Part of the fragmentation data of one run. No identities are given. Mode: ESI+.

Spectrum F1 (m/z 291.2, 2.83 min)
100.1 4
105.1 4
113.9 3
122.1 17
131.1 4
158.1 3
160.1 4
171.1 3
172.0 3
175.1 4
193.1 100
194.1 21
215.1 7
234.5 5
253.5 4
261.1 4
285.8 5
289.1 4

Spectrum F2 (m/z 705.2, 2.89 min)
144.3 4
228.0 4
282.0 11
288.0 4
323.5 4
324.1 100
325.1 17
325.2 4
326.0 42
327.1 5
328.1 4
384.1 43
385.1 11
386.1 23
387.1 11
473.9 4
592.6 5
705.2 32

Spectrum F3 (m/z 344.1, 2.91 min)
126.1 6
135.0 7
139.1 6
156.0 6
186.1 8
196.0 9
197.0 6
208.1 6
235.1 6
274.6 6
282.2 7
286.1 6
292.1 8
298.1 14
326.2 12
326.2 6
327.1 11
344.1 100

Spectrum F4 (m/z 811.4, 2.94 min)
179.9 2
182.1 2
212.9 2
245.5 2
247.7 2
249.1 2
251.1 41
252.1 8
253.1 3
404.2 2
406.2 100
406.4 2
407.2 30
408.0 2
408.2 5
410.6 2
428.2 3
482.1 2

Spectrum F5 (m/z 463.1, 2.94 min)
74.5 9
114.0 9
128.1 33
129.1 9
139.1 9
141.1 9
156.1 12
156.1 9
160.0 41
173.1 39
189.1 14
219.1 17
245.1 13
263.1 13
445.1 48
446.1 21
448.1 12
463.1 100

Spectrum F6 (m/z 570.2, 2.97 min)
127.1 8
139.1 20
145.3 9
167.1 74
178.1 7
206.1 8
281.1 8
343.1 7
355.2 7
365.2 7
417.1 7
428.2 9
429.2 8
542.2 25
542.3 7
543.2 10
553.7 8
570.2 100

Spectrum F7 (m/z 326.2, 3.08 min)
98.1 1
110.1 1
114.0 6
126.1 4
139.1 3
150.1 2
160.0 6
167.1 17
199.1 2
211.1 2
238.1 2
239.1 4
285.3 2
323.2 4
324.2 4
325.9 2
326.2 100
326.2 2

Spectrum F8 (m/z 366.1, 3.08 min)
49.5 4
139.1 5
160.1 4
182.0 5
189.1 4
249.0 4
277.1 14
278.1 6
285.5 5
288.2 27
288.6 5
292.1 6
295.4 6
307.9 4
313.6 4
348.1 12
366.1 5
366.1 100

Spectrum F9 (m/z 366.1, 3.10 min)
100.1 5
109.1 4
139.1 4
156.0 4
207.1 13
216.1 6
240.7 5
251.1 5
255.2 5
267.1 5
277.1 13
282.1 5
288.2 34
289.2 6
348.1 9
349.1 7
350.0 5
366.1 100

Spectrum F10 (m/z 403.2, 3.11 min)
50.5 4
116.1 10
117.1 6
134.1 5
138.1 5
156.1 7
160.1 14
161.1 6
192.1 4
201.0 5
220.1 51
221.1 12
249.1 5
251.1 16
336.0 4
341.2 5
403.2 100
403.3 6

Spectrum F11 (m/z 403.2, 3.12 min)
72.5 3
116.1 6
117.1 6
122.3 3
134.1 5
135.1 3
150.0 3
156.1 6
160.1 10
192.1 3
220.1 53
221.1 11
313.1 3
326.6 3
343.2 11
344.2 3
345.6 3
403.2 100

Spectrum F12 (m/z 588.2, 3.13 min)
72.0 10
126.1 21
142.0 11
157.1 33
160.0 20
185.1 14
194.1 18
276.0 9
330.1 10
339.5 10
358.1 16
404.1 62
405.1 18
406.1 18
570.2 100
571.2 24
572.2 26
588.2 22

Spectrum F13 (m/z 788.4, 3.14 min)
108.0 8
109.1 45
109.1 9
156.1 8
174.1 62
187.1 12
192.1 11
194.0 9
360.2 17
370.1 8
552.8 9
608.9 8
631.0 9
749.3 9
773.6 8
786.4 100
788.3 10
788.4 26

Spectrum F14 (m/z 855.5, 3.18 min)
55.4 1
178.1 1
198.5 1
206.7 1
232.0 1
256.1 6
302.1 1
302.1 12
303.1 2
345.0 1
439.2 100
440.2 1
440.2 26
441.2 6
768.9 1

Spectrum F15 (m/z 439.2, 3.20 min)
117.1 5
131.5 3
160.1 3
178.1 4
200.4 3
228.1 3
234.2 3
235.1 3
236.9 3
256.1 8
257.1 3
257.2 3
294.1 3
302.1 15
303.1 4
325.1 3
363.5 3
439.2 100

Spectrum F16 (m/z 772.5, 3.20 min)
109.1 41
110.1 12
127.1 5
156.1 6
158.1 6
171.1 6
174.1 69
175.1 8
197.1 6
201.2 6
215.1 18
216.1 6
293.8 6
529.2 6
708.8 6
770.5 9
772.3 7
772.4 100

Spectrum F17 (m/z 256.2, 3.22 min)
58.7 6
112.4 5
115.1 6
117.1 15
132.1 6
147.1 6
148.1 87
149.1 14
151.7 5
173.8 5
182.1 6
197.1 6
198.3 6
222.1 6
223.1 6
237.1 6
256.2 100
256.3 6

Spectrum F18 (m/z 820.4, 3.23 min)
109.1 3
178.1 6
217.1 2
234.2 2
256.1 8
284.7 2
302.1 16
303.1 2
304.2 2
383.2 2
439.2 100
440.2 25
441.2 3
604.3 2
668.3 2
816.5 3
817.5 2
818.5 2

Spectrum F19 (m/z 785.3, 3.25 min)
92.1 2
109.1 1
133.5 2
174.1 4
185.6 2
191.0 1
219.4 2
296.0 2
388.2 1
401.2 2
404.2 100
405.2 27
406.1 23
406.2 2
407.2 8
407.8 2
549.8 1
566.4 2

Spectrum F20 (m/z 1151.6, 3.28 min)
388.1 3
441.3 2
625.5 3
770.4 4
770.5 100
770.6 2
771.5 46
772.0 2
772.5 14
773.5 8
775.5 2
775.8 2
794.4 2
1053.4 2
1061.3 3
1074.1 3

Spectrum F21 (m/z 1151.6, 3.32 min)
108.0 6
345.8 4
755.4 5
770.3 4
770.5 100
770.6 3
771.5 46
771.6 6
772.3 5
772.5 11
1043.2 4
1125.0 4

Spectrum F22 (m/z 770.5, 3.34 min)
109.1 5
110.1 4
116.1 5
156.1 4
159.1 4
174.1 6
215.1 4
259.1 4
466.3 6
526.3 4
532.4 4
558.3 5
595.4 4
612.4 14
613.4 9
725.4 6
770.5 100
770.6 6

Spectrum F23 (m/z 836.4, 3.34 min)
110.1 5
410.2 6
430.9 6
562.3 5
577.3 10
604.3 9
605.3 8
606.9 5
622.3 10
626.0 6
637.8 6
770.5 6
776.4 6
778.6 6
818.4 5
832.5 6
833.5 8
836.4 100

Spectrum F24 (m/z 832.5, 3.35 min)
127.1 31
132.1 56
174.1 55
229.1 26
284.1 28
298.9 26
321.1 26
449.2 47
504.2 33
556.3 28
577.3 28
604.3 100
604.8 34
622.3 40
673.8 26
738.6 29
830.5 40
832.5 59

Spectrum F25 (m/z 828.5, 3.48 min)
49.8 4
60.8 4
94.3 4
101.1 4
109.1 21
127.1 3
132.1 6
156.1 5
174.1 48
175.0 4
175.1 4
229.1 14
230.1 6
353.8 4
480.3 4
600.3 4
614.3 4
828.5 100

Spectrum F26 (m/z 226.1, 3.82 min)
71.4 7
88.0 8
98.9 7
101.0 6
134.1 8
142.0 10
144.0 8
157.0 7
160.0 9
163.9 10
179.5 6
183.9 9
185.1 7
186.0 7
187.0 10
205.9 9
226.1 100
226.3 7

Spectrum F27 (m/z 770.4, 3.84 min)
159.0 3
174.1 3
227.0 2
239.1 2
284.1 2
318.9 2
341.8 2
405.2 3
451.8 2
550.3 2
581.3 3
612.3 20
613.4 5
614.3 3
615.3 3
743.9 2
770.4 100
770.6 2

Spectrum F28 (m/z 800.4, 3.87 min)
109.1 5
152.0 8
174.9 5
436.3 5
499.3 5
551.4 5
611.8 4
612.3 17
613.3 13
640.4 5
735.3 5
759.4 5
770.4 93
771.4 43
772.4 5
773.4 8
800.4 100
800.6 6

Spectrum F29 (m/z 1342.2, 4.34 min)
135.1 5
151.0 5
183.4 7
353.3 5
421.2 100
421.8 6
422.2 5
422.2 15
423.2 15
937.4 5
944.0 6
1139.8 6
1158.2 5
1170.0 5
1228.2 7

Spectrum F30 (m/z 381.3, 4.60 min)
79.1 2
171.1 10
196.5 2
222.9 2
235.0 3
268.6 2
271.9 2
273.1 2
311.1 2
313.2 2
330.8 3
349.6 2
373.4 2
375.8 3
381.2 2
381.2 3
381.3 100
381.4 2

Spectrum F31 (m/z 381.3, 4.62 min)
107.1 4
135.0 4
147.1 4
153.1 5
171.1 6
173.0 4
173.1 8
211.2 5
214.6 4
229.0 4
278.6 4
289.5 4
335.9 6
340.1 4
341.2 4
347.3 5
357.4 5
381.3 100

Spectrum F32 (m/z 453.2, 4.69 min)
108.0 4
189.0 5
271.9 3
338.9 3
345.2 3
350.8 3
374.9 3
396.1 3
404.1 3
408.9 3
419.3 3
450.1 3
451.1 3
453.2 100
453.3 4

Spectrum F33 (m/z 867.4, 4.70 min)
177.1 5
234.7 5
378.2 5
438.2 3
453.2 100
453.2 5
454.2 20
455.2 17
455.4 4
456.2 8
457.2 5
746.8 6
756.2 6
762.4 4
768.6 5
819.9 4
837.7 4
849.9 4

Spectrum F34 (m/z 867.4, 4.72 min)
164.5 4
319.0 5
356.9 4
373.0 5
437.2 7
438.2 5
453.2 100
454.2 13
455.2 12
456.2 6
457.0 4
564.8 5
610.9 4
719.7 4
723.8 4
746.7 4
783.4 5
797.1 7

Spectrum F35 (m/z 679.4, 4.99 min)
205.1 5
288.9 4
362.2 100
362.3 4
362.9 3
363.2 21
364.2 7
366.1 6
491.2 4
522.3 5
542.9 4
598.7 5
612.4 4
646.2 5
679.4 12

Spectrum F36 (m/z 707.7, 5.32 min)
142.9 5
147.4 6
174.2 7
184.1 6
185.9 5
216.9 6
235.9 5
251.1 6
251.2 100
252.2 32
253.2 5
269.2 11
331.9 7
479.4 34
480.4 13
482.2 5
505.7 6
648.7 6

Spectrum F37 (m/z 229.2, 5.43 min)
102.1 15
116.0 7
128.9 11
141.0 5
142.0 7
146.0 7
159.0 7
163.9 10
186.0 6
186.4 7
187.0 12
196.0 5
197.1 6
202.4 6
205.5 6
211.2 6
229.1 6
229.2 100

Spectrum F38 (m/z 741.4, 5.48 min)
215.1 4
270.0 4
303.5 5
359.3 6
383.3 4
395.2 4
416.2 4
437.3 4
449.8 4
483.3 4
583.3 8
584.3 8
595.3 11
596.3 7
614.2 4
714.3 4
725.9 4
741.4 100

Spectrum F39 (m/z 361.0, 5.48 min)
159.0 6
159.9 7
199.0 11
201.0 7
227.0 8
251.0 8
253.0 10
274.0 27
276.0 18
309.0 14
314.0 8
341.4 7
343.9 19
344.3 7
345.9 34
347.9 14
359.0 73
361.0 100

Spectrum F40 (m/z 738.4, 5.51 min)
226.9 19
240.9 25
254.9 18
263.8 22
306.2 19
382.9 31
405.2 24
408.0 18
455.3 22
495.3 21
560.7 21
566.3 20
579.6 20
583.3 100
595.3 27
613.3 36
642.7 22
738.4 32

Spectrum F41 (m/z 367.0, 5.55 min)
167.0 5
200.0 4
201.0 6
232.0 3
244.0 3
275.0 3
276.0 18
277.0 4
278.0 8
281.0 4
313.0 5
348.9 3
349.9 39
350.9 5
351.9 4
364.0 19
364.9 100
366.9 6

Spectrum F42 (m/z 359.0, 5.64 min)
156.8 3
165.0 5
167.0 5
199.0 8
230.0 4
274.0 23
275.0 5
276.0 7
277.0 10
281.0 4
308.0 5
309.0 8
311.0 4
343.9 33
344.9 7
345.9 28
346.9 5
359.0 100

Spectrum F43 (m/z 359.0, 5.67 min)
108.0 4
165.0 9
199.0 4
200.0 7
204.0 4
220.9 6
261.2 5
274.0 17
276.0 10
283.6 4
289.3 4
309.0 5
312.9 4
343.9 23
345.9 22
346.9 6
348.4 5
359.0 100

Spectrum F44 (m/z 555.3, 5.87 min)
97.7 3
98.7 4
144.1 4
177.0 9
184.4 3
201.4 4
226.9 3
233.1 5
289.2 100
289.2 3
290.2 18
291.2 3
293.2 3
307.2 13
370.8 3
397.2 4
441.3 2
483.7 4

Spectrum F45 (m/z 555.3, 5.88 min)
73.2 3
134.2 2
177.0 7
177.1 3
186.6 3
199.4 4
201.4 4
233.1 15
280.1 3
289.2 100
290.0 3
290.2 18
291.1 2
293.2 3
307.2 9
442.9 3
532.0 3
555.3 4

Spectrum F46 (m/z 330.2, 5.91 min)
60.4 4
177.0 5
224.0 4
233.1 13
239.0 4
289.2 100
290.2 17
291.2 3
295.2 4
307.2 9
308.2 6
330.2 4

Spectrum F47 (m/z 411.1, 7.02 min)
91.1 2
186.9 3
198.9 2
218.8 2
258.9 3
286.4 3
301.1 6
344.9 2
362.5 3
371.2 4
371.2 4
372.2 2
373.2 2
396.8 2
411.1 100

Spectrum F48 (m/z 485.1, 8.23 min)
168.4 2
207.0 2
307.9 2
314.8 2
335.4 4
362.9 2
372.1 3
374.4 3
428.0 2
438.2 2
440.3 2
447.8 3
464.3 2
483.3 2
485.1 100

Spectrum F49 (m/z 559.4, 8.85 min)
135.1 11
159.0 8
202.1 8
218.9 7
227.0 9
352.9 7
422.9 10
428.9 7
447.9 7
467.7 8
490.7 8
526.8 7
532.4 6
545.5 8
559.3 8
559.4 100
559.5 6

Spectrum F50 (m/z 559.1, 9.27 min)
159.0 1
216.9 1
226.0 1
227.0 1
300.2 1
301.2 1
353.0 1
356.5 1
375.1 1
488.9 1
490.1 1
492.1 2
496.6 1
556.8 1
559.0 1
559.1 100
559.4 2

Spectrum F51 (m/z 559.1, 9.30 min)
226.9 3
287.9 3
288.9 5
371.1 3
391.7 4
398.9 4
422.2 3
431.0 3
444.9 3
485.9 3
517.0 3
553.4 4
555.9 3
558.9 3
559.0 3
559.1 100
559.4 7
559.5 4

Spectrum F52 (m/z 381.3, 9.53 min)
66.6 4
97.1 5
145.9 4
226.9 4
243.9 8
315.2 5
337.9 4
342.3 5
344.1 4
378.8 5
379.7 4
381.3 100

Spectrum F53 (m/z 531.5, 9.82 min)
116.6 9
159.0 7
192.3 6
194.1 100
195.1 18
196.1 12
210.1 6
227.0 15
247.2 8
259.9 6
310.8 8
311.3 8
396.9 7
402.9 6
471.8 7
529.4 17
531.2 7
531.4 9

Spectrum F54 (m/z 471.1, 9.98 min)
108.5 2
116.1 6
117.1 2
128.1 2
172.1 16
173.1 4
250.1 2
259.3 2
265.8 2
268.0 4
286.0 5
288.0 3
320.2 2
395.2 3
448.7 2
468.8 2
471.1 100
471.3 8

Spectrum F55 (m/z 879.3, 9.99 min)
83.5 6
128.1 7
159.0 6
172.1 29
173.1 6
201.0 6
227.0 16
242.9 6
287.0 6
361.1 8
362.9 6
471.1 100
472.1 24
473.1 81
474.1 26
475.1 8
772.8 6
828.2 6

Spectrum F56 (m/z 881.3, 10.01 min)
75.8 5
116.1 6
117.1 5
172.1 9
174.1 5
200.9 5
268.0 5
270.0 5
288.0 5
430.9 5
437.8 6
467.4 6
471.1 100
472.1 22
473.1 41
474.1 11
475.1 11
771.9 5

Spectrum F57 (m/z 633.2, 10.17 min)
159.0 8
223.1 2
227.0 25
231.4 2
362.9 11
363.9 2
430.9 16
487.4 2
498.9 2
566.9 3
568.2 2
598.4 4
631.4 4
633.0 2
633.1 2
633.2 100
633.3 2
633.4 3

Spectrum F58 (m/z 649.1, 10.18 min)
159.0 7
174.1 7
175.1 8
184.9 6
227.0 15
242.9 8
295.0 9
362.9 8
430.9 6
447.9 7
550.3 7
614.9 8
622.9 9
628.1 11
645.5 6
647.3 8
647.4 22
649.1 100

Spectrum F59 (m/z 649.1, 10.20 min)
71.1 8
108.0 7
201.0 6
227.0 17
362.9 13
379.9 7
430.9 14
442.9 10
446.9 6
447.9 7
516.8 8
620.4 7
633.9 7
640.0 7
647.4 17
647.5 10
648.8 6
649.1 100

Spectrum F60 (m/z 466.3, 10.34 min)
227.0 19
230.9 7
235.1 7
243.9 7
254.1 8
260.9 9
329.9 8
351.2 7
424.2 7
443.2 8
455.8 10
462.3 7
463.4 7
466.2 10
466.3 100
466.5 24

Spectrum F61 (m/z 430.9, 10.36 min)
52.3 6
117.8 6
159.0 6
167.0 6
173.0 6
180.0 6
184.9 6
227.0 100
228.0 12
251.0 6
294.9 13
334.3 6
362.9 5
368.5 6
369.3 6
429.0 6

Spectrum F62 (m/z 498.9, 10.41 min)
159.0 11
176.5 6
208.9 6
226.4 5
227.0 100
228.0 10
242.2 7
289.1 5
294.9 16
362.9 9
429.2 5
430.9 15
466.3 5
468.0 8
496.3 7
496.4 9
496.8 5
499.1 5

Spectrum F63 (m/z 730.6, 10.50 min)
159.0 9
200.9 5
227.0 9
254.9 5
306.9 6
361.3 5
380.4 6
393.3 100
394.3 31
394.4 6
395.3 13
396.9 5
411.3 6
430.1 5
490.9 6
537.0 6
594.4 6
659.0 5

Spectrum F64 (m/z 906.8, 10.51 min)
116.1 9
159.0 9
216.9 8
227.0 100
228.0 8
287.0 9
329.3 9
362.9 28
430.9 20
448.0 8
498.9 16
566.9 29
634.9 31
636.9 9
702.9 14
770.8 18
784.4 9
838.8 10

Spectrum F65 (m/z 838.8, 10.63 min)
159.0 18
220.4 10
227.0 100
294.9 11
360.3 8
362.9 34
430.9 38
498.9 14
566.9 46
568.8 8
568.9 9
634.9 21
634.9 8
702.9 25
703.9 9
770.8 22
799.6 10
838.8 18

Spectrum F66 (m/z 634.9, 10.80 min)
84.1 10
159.0 47
206.9 8
225.2 9
227.0 100
233.2 9
277.2 9
305.0 8
362.2 8
362.9 52
363.9 8
430.9 57
431.0 8
431.9 16
498.9 18
631.4 17
631.5 8
632.5 8

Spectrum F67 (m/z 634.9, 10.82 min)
100.5 6
123.0 6
159.0 57
159.0 7
227.0 100
263.1 7
317.6 6
323.3 8
362.9 80
363.9 8
379.9 6
430.9 54
431.3 6
431.9 12
498.9 19
499.9 8
566.9 12
631.5 6

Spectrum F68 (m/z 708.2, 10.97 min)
216.9 10
227.0 45
271.0 10
306.9 9
309.6 10
327.1 9
362.9 12
364.9 10
422.9 9
509.9 13
570.0 10
690.5 12
702.9 15
705.5 23
705.9 9
706.5 9
708.1 15
708.2 100

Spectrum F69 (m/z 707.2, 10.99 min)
159.0 2
227.0 5
295.9 2
362.9 4
372.1 2
430.9 6
431.9 4
432.9 3
436.0 2
477.7 2
499.9 2
500.9 2
679.1 2
680.7 2
700.2 2
705.5 2
707.1 2
707.2 100

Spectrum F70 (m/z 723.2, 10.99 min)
133.0 3
159.0 5
227.0 6
252.9 3
295.0 3
336.9 4
432.9 3
447.9 4
448.9 4
450.6 4
455.0 4
515.9 6
515.9 4
657.4 4
716.1 4
719.5 4
721.5 5
723.1 100

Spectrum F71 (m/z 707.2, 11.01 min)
156.6 7
159.0 6
227.0 15
228.0 7
232.9 5
234.6 7
362.9 8
365.2 6
406.5 5
408.6 4
430.9 10
437.2 5
466.5 6
555.4 4
566.9 7
580.8 5
705.5 10
707.2 100

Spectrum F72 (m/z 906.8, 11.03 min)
79.4 8
142.8 7
159.0 30
227.0 100
309.2 7
362.9 24
368.9 7
430.9 37
561.9 8
566.9 13
634.9 29
702.9 15
703.9 13
770.9 21
771.9 8
838.9 13
904.4 8
906.8 10

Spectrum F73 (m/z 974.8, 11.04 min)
227.0 100
228.0 8
294.9 15
356.0 10
362.9 35
380.9 8
410.9 9
430.9 24
431.9 13
498.9 14
558.9 8
566.9 11
702.9 30
838.8 16
840.8 8
905.7 7
906.9 8
907.3 9

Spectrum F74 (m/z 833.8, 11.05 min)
126.3 7
159.0 11
227.0 100
228.0 13
294.9 9
362.9 16
430.9 25
432.9 8
434.9 7
498.9 12
540.9 7
566.9 32
634.9 15
699.8 7
702.9 17
766.6 7
770.8 9
831.0 7

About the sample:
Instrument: maXis
Study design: A reference library of FDA-approved and NIH clinical collection drugs dissolved in DMSO was analysed by LC-MS/MS to build spectral library entries. Each run holds pooled compounds from plate wells, so there is no biological comparison.
Preparation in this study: Compounds in DMSO at 10 mM, pooled from plate wells, analysed by LC-MS/MS on a maXis qTOF.
Sample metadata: source collection: NIH clinical collection plate; material: pooled drug library compounds in DMSO; extract: DMSO; run type: standard
Data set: FDA(Selleckchemicals) NIHcollectionIandII
